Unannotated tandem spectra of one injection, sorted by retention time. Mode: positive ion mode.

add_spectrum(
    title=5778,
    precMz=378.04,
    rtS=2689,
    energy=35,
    ions={307.98: 51, 309.13: 217, 309.93: 999, 311.02: 122}
)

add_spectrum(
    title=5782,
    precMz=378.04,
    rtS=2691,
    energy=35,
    ions={307.96: 112, 308.96: 137, 309.94: 999, 310.93: 122}
)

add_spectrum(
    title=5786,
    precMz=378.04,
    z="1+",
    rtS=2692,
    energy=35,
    ions={308.10: 93, 309.22: 222, 309.98: 999, 311.02: 138}
)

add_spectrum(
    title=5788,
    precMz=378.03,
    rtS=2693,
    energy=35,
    ions={308.00: 93, 309.17: 245, 310.00: 999, 311.07: 120}
)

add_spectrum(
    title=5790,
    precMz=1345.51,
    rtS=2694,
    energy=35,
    ions={609.35: 810, 811.08: 999, 818.63: 416, 829.60: 190, 1009.94: 234, 1123.46: 190, 1145.78: 198, 1172.43: 252, 1249.37: 185, 1302.80: 291, 1305.99: 334, 1307.00: 633, 1308.06: 343, 1309.01: 236, 1312.14: 259, 1325.12: 610, 1326.13: 260, 1328.13: 301}
)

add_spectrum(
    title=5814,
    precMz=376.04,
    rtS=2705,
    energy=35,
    ions={307.96: 999, 309.07: 114}
)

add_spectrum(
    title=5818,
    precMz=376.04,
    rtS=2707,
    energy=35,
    ions={307.93: 999, 308.99: 125}
)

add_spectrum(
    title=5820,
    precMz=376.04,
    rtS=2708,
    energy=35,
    ions={307.97: 999, 308.99: 100}
)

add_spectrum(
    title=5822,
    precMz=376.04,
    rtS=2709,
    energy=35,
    ions={307.93: 999, 309.00: 122}
)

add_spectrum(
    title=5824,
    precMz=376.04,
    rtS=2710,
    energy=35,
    ions={307.98: 999, 308.97: 119}
)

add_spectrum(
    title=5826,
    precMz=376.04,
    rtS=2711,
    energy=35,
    ions={307.93: 999, 309.02: 134}
)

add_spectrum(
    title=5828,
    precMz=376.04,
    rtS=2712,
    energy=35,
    ions={307.94: 999, 309.00: 132}
)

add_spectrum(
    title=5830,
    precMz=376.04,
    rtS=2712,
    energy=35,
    ions={307.92: 999, 309.01: 139}
)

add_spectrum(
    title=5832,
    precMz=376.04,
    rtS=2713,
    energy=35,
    ions={307.96: 999, 309.00: 115}
)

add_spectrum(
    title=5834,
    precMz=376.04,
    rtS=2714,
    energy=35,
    ions={307.96: 999, 309.01: 103}
)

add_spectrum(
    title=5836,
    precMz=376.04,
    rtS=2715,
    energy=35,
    ions={307.98: 999, 309.03: 109}
)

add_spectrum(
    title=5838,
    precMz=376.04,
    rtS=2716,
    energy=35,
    ions={307.99: 999, 308.98: 109}
)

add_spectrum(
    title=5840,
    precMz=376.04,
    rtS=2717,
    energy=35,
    ions={307.92: 999, 308.98: 112}
)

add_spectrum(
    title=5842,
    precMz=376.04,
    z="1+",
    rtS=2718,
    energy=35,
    ions={307.94: 999, 309.01: 136}
)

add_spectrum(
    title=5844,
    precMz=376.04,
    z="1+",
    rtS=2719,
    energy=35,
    ions={307.91: 999, 309.02: 127}
)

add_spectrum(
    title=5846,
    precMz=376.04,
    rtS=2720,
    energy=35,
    ions={307.94: 999, 308.97: 122}
)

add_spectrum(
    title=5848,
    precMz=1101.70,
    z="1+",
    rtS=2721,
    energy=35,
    ions={485.26: 126, 486.19: 108, 504.19: 47, 514.11: 33, 607.31: 80, 632.32: 50, 647.29: 215, 648.34: 68, 665.26: 999, 666.31: 259, 891.57: 46, 892.37: 89, 893.37: 34, 988.43: 33, 1043.47: 358, 1044.47: 52, 1083.60: 267, 1084.76: 82}
)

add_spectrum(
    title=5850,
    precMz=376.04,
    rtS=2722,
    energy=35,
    ions={307.92: 999, 308.93: 121}
)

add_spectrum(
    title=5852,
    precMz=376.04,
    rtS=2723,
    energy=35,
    ions={307.99: 999, 309.10: 107}
)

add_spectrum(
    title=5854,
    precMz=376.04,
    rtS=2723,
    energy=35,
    ions={307.96: 999, 308.96: 99}
)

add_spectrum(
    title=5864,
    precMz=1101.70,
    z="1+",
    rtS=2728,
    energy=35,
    ions={339.17: 45, 485.29: 135, 486.30: 85, 504.22: 53, 514.26: 38, 607.29: 90, 647.23: 182, 648.41: 57, 665.27: 999, 666.28: 243, 745.36: 39, 859.25: 54, 891.37: 38, 892.38: 123, 1043.47: 331, 1044.49: 50, 1083.52: 231, 1084.52: 88}
)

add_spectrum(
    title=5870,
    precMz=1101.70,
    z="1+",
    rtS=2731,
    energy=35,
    ions={339.24: 63, 485.32: 156, 486.27: 131, 504.30: 41, 607.29: 110, 632.29: 97, 647.30: 281, 665.26: 999, 666.32: 251, 745.34: 38, 834.13: 39, 859.41: 72, 891.61: 81, 892.42: 104, 1043.31: 403, 1044.36: 161, 1083.54: 348, 1084.61: 104}
)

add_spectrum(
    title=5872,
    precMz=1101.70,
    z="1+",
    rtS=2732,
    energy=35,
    ions={339.11: 54, 485.37: 130, 486.32: 103, 504.16: 58, 536.05: 49, 607.31: 115, 632.30: 58, 647.24: 238, 648.26: 59, 665.32: 999, 666.40: 260, 834.39: 56, 891.37: 44, 892.32: 149, 1043.38: 372, 1044.48: 72, 1083.59: 261, 1084.75: 99}
)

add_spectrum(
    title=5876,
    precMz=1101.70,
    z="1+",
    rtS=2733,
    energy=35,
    ions={339.20: 52, 485.22: 106, 486.22: 112, 536.16: 35, 607.35: 80, 647.23: 210, 648.36: 65, 665.28: 999, 666.33: 240, 745.38: 42, 834.25: 36, 859.49: 34, 891.18: 38, 892.38: 123, 1043.41: 329, 1044.50: 76, 1083.52: 223, 1084.53: 79}
)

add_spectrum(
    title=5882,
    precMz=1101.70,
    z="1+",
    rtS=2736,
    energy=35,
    ions={339.23: 51, 485.33: 106, 486.24: 92, 504.31: 62, 607.31: 101, 632.41: 49, 647.25: 237, 648.39: 80, 665.26: 999, 666.21: 232, 810.62: 41, 891.36: 60, 892.38: 132, 893.33: 46, 1043.42: 338, 1044.59: 66, 1083.48: 174, 1084.58: 88}
)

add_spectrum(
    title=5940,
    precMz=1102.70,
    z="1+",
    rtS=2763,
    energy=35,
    ions={339.29: 47, 485.29: 131, 486.26: 78, 607.23: 72, 647.22: 179, 648.24: 101, 665.26: 999, 666.29: 314, 667.24: 48, 745.24: 39, 834.39: 46, 891.36: 44, 892.26: 125, 893.28: 58, 1043.44: 320, 1044.48: 227, 1083.68: 250, 1084.62: 145}
)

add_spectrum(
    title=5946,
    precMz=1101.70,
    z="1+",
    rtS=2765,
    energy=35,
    ions={485.28: 127, 486.23: 103, 504.35: 40, 514.29: 47, 607.27: 118, 647.23: 184, 648.29: 62, 665.24: 999, 666.24: 217, 834.39: 41, 859.40: 41, 891.35: 57, 892.35: 109, 988.58: 35, 1043.40: 321, 1044.54: 93, 1083.57: 198, 1084.70: 109}
)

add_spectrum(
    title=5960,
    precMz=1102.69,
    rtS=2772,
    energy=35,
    ions={339.27: 57, 485.23: 80, 486.24: 104, 607.37: 89, 632.26: 56, 647.21: 179, 648.34: 99, 665.23: 999, 666.27: 407, 891.49: 47, 892.31: 130, 893.29: 46, 988.40: 39, 1043.41: 357, 1044.44: 210, 1083.52: 194, 1084.51: 134, 1085.64: 49}
)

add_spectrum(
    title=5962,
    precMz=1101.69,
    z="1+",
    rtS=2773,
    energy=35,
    ions={339.25: 42, 485.28: 123, 486.28: 98, 504.23: 50, 607.22: 89, 632.21: 49, 647.30: 196, 648.35: 43, 665.22: 999, 666.25: 242, 745.40: 40, 834.40: 34, 891.26: 55, 892.33: 132, 1043.41: 371, 1044.43: 63, 1083.55: 190, 1084.55: 104}
)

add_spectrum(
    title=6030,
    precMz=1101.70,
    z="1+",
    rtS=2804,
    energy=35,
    ions={339.22: 44, 485.27: 138, 486.23: 108, 504.26: 42, 514.14: 38, 607.31: 90, 632.20: 39, 647.29: 187, 648.23: 74, 665.28: 999, 666.28: 183, 834.32: 48, 859.38: 69, 892.41: 107, 1043.35: 333, 1044.36: 59, 1083.49: 195, 1084.62: 123}
)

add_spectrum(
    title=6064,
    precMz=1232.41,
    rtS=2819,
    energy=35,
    ions={609.38: 101, 610.27: 97, 810.45: 465, 811.09: 213, 829.56: 108, 852.86: 407, 853.86: 288, 854.82: 999, 855.86: 334, 856.83: 635, 857.93: 141, 1175.48: 292, 1184.35: 113, 1194.30: 135, 1195.52: 139, 1196.66: 136, 1212.30: 98, 1214.48: 79}
)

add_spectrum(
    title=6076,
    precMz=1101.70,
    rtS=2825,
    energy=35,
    ions={339.17: 47, 485.33: 124, 486.20: 68, 504.24: 31, 514.28: 36, 607.29: 100, 632.27: 43, 647.19: 192, 648.23: 56, 665.29: 999, 666.35: 189, 834.37: 51, 891.53: 58, 892.38: 117, 1043.36: 352, 1044.45: 38, 1083.56: 299, 1084.62: 120}
)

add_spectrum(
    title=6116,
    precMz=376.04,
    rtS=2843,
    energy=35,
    ions={307.94: 999, 309.04: 116}
)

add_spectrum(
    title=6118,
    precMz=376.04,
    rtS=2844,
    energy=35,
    ions={307.96: 999, 308.98: 124}
)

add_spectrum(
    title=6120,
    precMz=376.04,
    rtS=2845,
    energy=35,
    ions={307.94: 999, 308.93: 116}
)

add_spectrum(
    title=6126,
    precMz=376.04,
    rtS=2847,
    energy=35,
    ions={307.98: 999, 309.10: 115}
)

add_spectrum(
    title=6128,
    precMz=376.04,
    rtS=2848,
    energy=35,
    ions={307.98: 999, 309.06: 102}
)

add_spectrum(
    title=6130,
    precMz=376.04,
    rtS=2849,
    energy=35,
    ions={307.92: 999, 308.91: 115}
)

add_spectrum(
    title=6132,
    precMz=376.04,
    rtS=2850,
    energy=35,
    ions={307.97: 999, 308.96: 106}
)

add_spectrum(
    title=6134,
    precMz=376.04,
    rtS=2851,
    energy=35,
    ions={307.91: 999, 309.00: 121}
)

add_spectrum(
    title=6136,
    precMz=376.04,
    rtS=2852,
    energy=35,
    ions={307.97: 999, 309.10: 105}
)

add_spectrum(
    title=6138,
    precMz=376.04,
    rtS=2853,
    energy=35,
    ions={307.96: 999, 309.08: 112}
)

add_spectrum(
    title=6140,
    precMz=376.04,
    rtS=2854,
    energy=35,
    ions={307.91: 999, 308.94: 122}
)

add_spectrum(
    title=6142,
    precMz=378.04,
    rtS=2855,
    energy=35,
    ions={307.95: 113, 309.07: 190, 309.94: 999, 311.01: 128}
)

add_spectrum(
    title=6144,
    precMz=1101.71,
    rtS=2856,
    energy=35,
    ions={339.23: 45, 485.21: 112, 486.14: 99, 607.17: 82, 632.37: 41, 647.26: 258, 648.41: 85, 665.22: 999, 666.36: 210, 745.27: 52, 834.40: 56, 891.42: 56, 892.37: 136, 970.35: 46, 1043.46: 348, 1044.58: 62, 1083.53: 238, 1084.57: 88}
)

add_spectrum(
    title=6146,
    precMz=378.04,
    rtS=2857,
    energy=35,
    ions={308.00: 129, 309.16: 205, 310.00: 999, 311.05: 107}
)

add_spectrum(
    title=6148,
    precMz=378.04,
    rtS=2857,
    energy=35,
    ions={308.01: 168, 309.20: 206, 309.99: 999, 311.07: 119}
)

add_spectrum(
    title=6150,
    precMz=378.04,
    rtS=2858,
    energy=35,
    ions={308.01: 175, 309.20: 233, 309.99: 999, 311.01: 107}
)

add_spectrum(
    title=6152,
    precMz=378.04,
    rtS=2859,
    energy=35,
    ions={308.00: 50, 309.10: 163, 309.94: 999, 310.98: 124}
)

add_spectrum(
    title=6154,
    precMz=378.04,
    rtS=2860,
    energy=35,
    ions={307.93: 69, 309.22: 256, 309.99: 999, 311.06: 117}
)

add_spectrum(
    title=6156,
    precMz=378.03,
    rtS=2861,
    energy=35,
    ions={308.03: 164, 309.24: 246, 309.99: 999, 310.97: 107}
)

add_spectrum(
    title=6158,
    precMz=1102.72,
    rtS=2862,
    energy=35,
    ions={339.08: 69, 485.32: 136, 486.26: 99, 607.23: 59, 608.32: 63, 647.22: 259, 648.26: 89, 665.23: 999, 666.27: 395, 667.22: 51, 834.28: 59, 892.24: 187, 893.53: 52, 1043.41: 283, 1044.43: 212, 1082.76: 58, 1083.61: 206, 1084.56: 132}
)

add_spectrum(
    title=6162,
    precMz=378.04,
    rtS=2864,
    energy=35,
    ions={307.99: 150, 309.24: 227, 309.98: 999, 311.11: 112}
)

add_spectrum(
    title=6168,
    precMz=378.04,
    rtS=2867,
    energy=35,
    ions={308.03: 130, 309.18: 195, 310.00: 999, 311.08: 122}
)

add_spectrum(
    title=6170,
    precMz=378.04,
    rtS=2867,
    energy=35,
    ions={307.98: 114, 308.96: 145, 309.96: 999, 311.08: 102}
)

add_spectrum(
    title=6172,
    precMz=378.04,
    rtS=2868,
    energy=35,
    ions={308.00: 105, 309.21: 206, 310.00: 999, 311.05: 133}
)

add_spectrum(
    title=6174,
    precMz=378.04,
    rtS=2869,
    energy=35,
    ions={307.94: 81, 308.97: 172, 309.92: 999, 311.03: 120}
)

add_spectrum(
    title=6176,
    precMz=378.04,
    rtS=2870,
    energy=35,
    ions={308.02: 170, 309.22: 224, 309.98: 999, 310.97: 119}
)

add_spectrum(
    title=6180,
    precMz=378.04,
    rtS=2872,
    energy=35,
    ions={308.03: 151, 309.19: 183, 310.00: 999, 310.98: 125}
)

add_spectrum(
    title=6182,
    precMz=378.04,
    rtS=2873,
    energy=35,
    ions={308.03: 128, 309.19: 207, 309.98: 999, 311.01: 120}
)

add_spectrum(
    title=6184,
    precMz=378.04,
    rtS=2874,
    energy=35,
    ions={308.02: 133, 309.20: 206, 310.01: 999, 311.08: 127}
)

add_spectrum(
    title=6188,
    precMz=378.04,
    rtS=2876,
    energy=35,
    ions={307.97: 218, 308.98: 154, 309.94: 999, 310.93: 128}
)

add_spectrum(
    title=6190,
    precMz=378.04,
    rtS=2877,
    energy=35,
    ions={308.03: 92, 309.19: 230, 309.98: 999, 311.01: 127}
)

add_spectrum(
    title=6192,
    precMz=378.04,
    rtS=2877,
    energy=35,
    ions={308.02: 194, 308.98: 127, 309.95: 999, 311.01: 111}
)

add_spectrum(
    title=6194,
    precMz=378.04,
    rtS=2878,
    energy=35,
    ions={308.02: 211, 309.20: 200, 310.02: 999, 311.09: 130}
)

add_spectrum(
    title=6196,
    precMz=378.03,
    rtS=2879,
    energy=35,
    ions={307.96: 72, 308.99: 131, 309.99: 999, 310.98: 128}
)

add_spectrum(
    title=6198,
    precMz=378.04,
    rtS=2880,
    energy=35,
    ions={307.98: 153, 308.97: 139, 309.97: 999, 311.09: 114}
)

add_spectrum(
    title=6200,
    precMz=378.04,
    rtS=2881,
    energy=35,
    ions={308.02: 145, 309.18: 199, 310.01: 999, 311.07: 115}
)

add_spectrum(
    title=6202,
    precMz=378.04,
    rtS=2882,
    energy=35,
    ions={307.99: 121, 309.22: 260, 310.01: 999, 310.99: 112}
)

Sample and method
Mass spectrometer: LTQ-FT (Thermo Fisher Scientific)
Sample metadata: blank injection
Dataset: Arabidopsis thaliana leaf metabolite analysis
